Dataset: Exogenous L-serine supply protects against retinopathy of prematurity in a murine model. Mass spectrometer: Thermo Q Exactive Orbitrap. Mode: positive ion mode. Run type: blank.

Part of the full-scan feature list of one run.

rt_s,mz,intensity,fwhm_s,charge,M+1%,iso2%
789,162.0755,5.5e3,22,-,-,-
790,185.9896,3.7e4,19,-,-,-
790,244.0919,6.2e3,23,-,-,-
790,111.1169,6.1e3,88,-,-,-
790,257.9585,5.9e3,10,-,-,-
790,283.9660,5.8e3,15,-,-,-
790,69.8932,5.6e3,25,-,-,-
792,198.0841,1.1e4,11,-,-,-
792,84.6764,7.1e3,15,-,-,-
792,266.0210,6.8e3,22,-,-,-
792,141.0655,6.4e3,31,-,-,-
792,384.1136,6.4e3,30,-,-,-
793,87.0445,4.0e4,11,-,-,-
793,128.0817,1.3e4,23,-,-,-
793,159.0467,6.3e3,50,-,-,-
793,185.1165,5.7e3,8,-,-,-
794,78.3577,7.1e3,37,-,-,-
794,207.9714,5.8e3,18,-,-,-
796,106.0527,5.5e3,15,-,-,-
797,225.1953,6.1e3,18,-,-,-
798,217.9494,1.3e4,167,-,-,-
798,154.1334,8.1e3,205,-,-,-
798,132.0653,6.5e3,37,-,-,-
798,230.1391,6.3e3,45,-,-,-
800,427.0941,3.3e4,11,-,-,-
800,218.9835,2.7e4,150,-,-,-
800,240.9894,2.4e4,79,-,-,-
800,449.0759,9.6e3,10,-,-,-
800,100.0396,6.4e3,12,-,-,-
801,431.1010,1.0e4,8,-,-,-
801,84.6756,6.6e3,77,-,-,-
803,158.9215,8.2e3,127,-,-,-
804,300.8907,1.5e4,73,-,-,-
804,262.9060,9.4e3,76,-,-,-
804,195.9675,7.9e3,145,-,-,-
804,296.9604,6.9e3,22,-,-,-
805,145.0137,3.3e4,41,-,-,-
805,360.8570,7.7e3,23,-,-,-
805,177.9570,7.6e3,94,-,-,-
805,182.1646,6.1e3,30,-,-,-
